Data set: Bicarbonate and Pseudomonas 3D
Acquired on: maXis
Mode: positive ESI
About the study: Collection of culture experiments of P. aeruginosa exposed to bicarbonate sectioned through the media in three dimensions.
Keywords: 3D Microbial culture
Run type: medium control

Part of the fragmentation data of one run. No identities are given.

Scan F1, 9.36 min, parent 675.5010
<pre>
'675.500','100'
'523.470','45'
'347.229','11'
'478.329','11'
'376.289','11'
'335.222','10'
'81.067','10'
'89.064','10'
'230.138','9'
'346.181','9'
'383.269','9'
'465.899','9'
'202.032','9'
'131.068','9'
'180.080','9'
'348.263','9'
'219.134','9'
'133.090','9'
</pre>

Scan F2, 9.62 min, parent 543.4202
<pre>
'543.422','100'
'491.456','17'
'130.164','16'
'83.088','15'
'258.008','15'
'320.261','14'
'355.268','14'
'184.071','13'
'207.124','12'
'236.013','12'
'134.071','12'
'301.286','12'
'127.076','11'
'381.808','11'
'416.282','11'
'181.162','11'
'224.066','11'
'206.093','11'
</pre>

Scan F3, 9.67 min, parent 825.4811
<pre>
'305.984','100'
'184.070','44'
'306.982','19'
'565.511','17'
'202.120','16'
'52.919','14'
'337.348','12'
'596.640','12'
'359.285','12'
'206.053','12'
'265.252','12'
'166.107','12'
'307.998','12'
'494.570','11'
'823.673','11'
'123.114','11'
'284.009','11'
'763.477','11'
</pre>

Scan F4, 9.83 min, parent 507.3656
<pre>
'195.100','100'
'504.528','71'
'505.382','63'
'94.070','54'
'504.401','53'
'284.297','47'
'109.104','44'
'505.515','44'
'107.087','43'
'152.100','41'
'190.123','41'
'205.206','41'
'110.105','40'
'473.300','40'
'174.107','38'
'137.133','38'
'309.251','38'
'254.282','36'
</pre>

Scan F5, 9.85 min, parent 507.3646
<pre>
'507.368','100'
'195.094','70'
'256.303','70'
'505.392','67'
'284.256','62'
'254.276','61'
'425.337','60'
'203.141','57'
'125.077','55'
'123.037','54'
'133.097','53'
'256.264','53'
'149.099','52'
'492.542','51'
'279.161','50'
'165.114','49'
'307.265','49'
'380.298','49'
</pre>

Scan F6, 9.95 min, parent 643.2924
<pre>
'643.292','100'
'526.557','15'
'375.321','15'
'393.300','14'
'510.228','13'
'473.352','13'
'166.092','13'
'363.286','13'
'251.211','13'
'254.216','13'
'366.232','13'
'97.100','12'
'166.117','12'
'289.159','12'
'171.016','12'
'253.280','12'
'344.198','12'
'454.129','12'
</pre>

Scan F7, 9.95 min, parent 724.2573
<pre>
'683.234','100'
'685.234','51'
'684.240','44'
'184.073','24'
'686.235','21'
'101.070','15'
'542.492','15'
'666.482','14'
'579.521','12'
'185.072','11'
'667.200','10'
'543.490','10'
'227.193','9'
'361.273','9'
'687.238','8'
'667.485','7'
'683.407','7'
'577.524','6'
</pre>

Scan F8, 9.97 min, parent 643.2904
<pre>
'643.295','100'
'168.110','32'
'264.265','22'
'415.402','20'
'277.159','18'
'126.078','18'
'225.183','18'
'641.545','17'
'206.135','17'
'439.374','16'
'280.259','16'
'316.285','15'
'385.272','15'
'588.230','15'
'579.431','15'
'197.109','15'
'281.291','15'
'320.228','15'
</pre>

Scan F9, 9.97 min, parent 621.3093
<pre>
'264.266','100'
'279.110','26'
'223.053','25'
'509.181','16'
'271.207','16'
'265.271','15'
'282.274','15'
'510.189','14'
'565.249','13'
'252.271','13'
'242.061','13'
'540.005','13'
'227.213','12'
'133.092','12'
'78.934','12'
'165.194','11'
'298.283','11'
'319.986','11'
</pre>

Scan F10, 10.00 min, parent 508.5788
<pre>
'508.577','100'
'134.103','10'
'254.280','10'
'282.315','10'
'417.377','10'
'85.027','10'
'417.287','9'
'138.162','9'
'284.316','9'
'127.112','8'
'101.072','8'
'266.129','8'
'492.548','8'
'243.179','8'
'295.160','8'
'346.906','8'
'127.013','8'
'286.304','8'
</pre>

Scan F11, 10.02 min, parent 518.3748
<pre>
'361.189','100'
'473.323','48'
'362.199','38'
'518.374','34'
'331.299','29'
'473.407','29'
'419.393','29'
'269.799','28'
'176.077','27'
'450.387','27'
'166.117','27'
'417.328','26'
'363.221','26'
'301.133','25'
'161.129','24'
'212.241','24'
'129.109','24'
'301.978','24'
</pre>

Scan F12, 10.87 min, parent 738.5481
<pre>
'738.546','100'
'184.071','16'
'164.003','9'
'598.486','8'
'104.105','7'
'736.487','7'
'98.987','7'
'391.166','6'
'184.101','6'
'503.395','6'
'601.373','6'
'657.355','6'
'79.033','5'
'182.019','5'
'413.262','5'
'245.226','5'
'334.778','5'
'481.281','5'
</pre>

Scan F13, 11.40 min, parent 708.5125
<pre>
'607.389','100'
'551.330','74'
'663.455','66'
'608.389','40'
'664.459','30'
'552.323','24'
'495.266','24'
'553.337','18'
'609.404','15'
'496.272','15'
'439.205','15'
'665.462','14'
'309.199','12'
'385.203','11'
'440.204','11'
'663.580','10'
'231.096','10'
'161.084','10'
</pre>

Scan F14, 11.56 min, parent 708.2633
<pre>
'667.238','100'
'663.454','74'
'708.267','37'
'668.248','36'
'669.237','35'
'664.463','23'
'607.395','18'
'670.241','17'
'665.471','17'
'552.334','13'
'608.390','12'
'101.072','9'
'557.375','9'
'551.322','9'
'293.045','8'
'346.020','8'
'365.074','8'
'99.083','8'
</pre>

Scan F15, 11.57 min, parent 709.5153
<pre>
'667.238','100'
'607.393','57'
'669.240','48'
'663.458','43'
'668.247','34'
'551.331','31'
'664.456','28'
'670.240','27'
'495.267','23'
'608.404','14'
'552.332','14'
'653.200','14'
'685.247','13'
'670.562','13'
'707.447','12'
'333.073','11'
'668.155','11'
'496.268','11'
</pre>

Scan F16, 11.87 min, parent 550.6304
<pre>
'550.633','100'
'101.070','17'
'270.313','11'
'322.147','11'
'498.428','10'
'107.968','10'
'344.152','10'
'99.114','9'
'292.229','9'
'507.146','9'
'364.254','9'
'153.129','9'
'463.318','9'
'129.074','9'
'298.278','9'
'326.340','9'
'337.196','9'
'95.045','8'
</pre>

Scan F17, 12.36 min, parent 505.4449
<pre>
'124.088','100'
'465.393','89'
'503.380','72'
'315.193','65'
'336.190','61'
'299.894','59'
'503.488','59'
'200.072','55'
'345.053','55'
'266.274','54'
'172.112','52'
'176.066','52'
'362.712','52'
'413.272','49'
'443.138','49'
'103.073','47'
'349.227','47'
'503.522','47'
</pre>

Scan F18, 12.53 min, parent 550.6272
<pre>
'550.626','100'
'482.262','15'
'206.989','14'
'226.040','14'
'97.103','13'
'278.053','13'
'464.506','13'
'101.092','13'
'534.554','12'
'220.206','12'
'184.073','12'
'317.693','12'
'281.344','11'
'443.419','11'
'415.288','11'
'214.110','10'
'243.135','10'
'494.575','10'
</pre>

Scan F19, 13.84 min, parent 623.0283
<pre>
'623.026','100'
'539.999','71'
'538.040','61'
'475.998','53'
'393.977','46'
'232.087','38'
'431.460','38'
'523.396','38'
'442.851','36'
'342.795','35'
'269.940','34'
'600.598','33'
'415.979','33'
'279.896','32'
'522.378','32'
'86.057','30'
'538.008','30'
'514.385','30'
</pre>
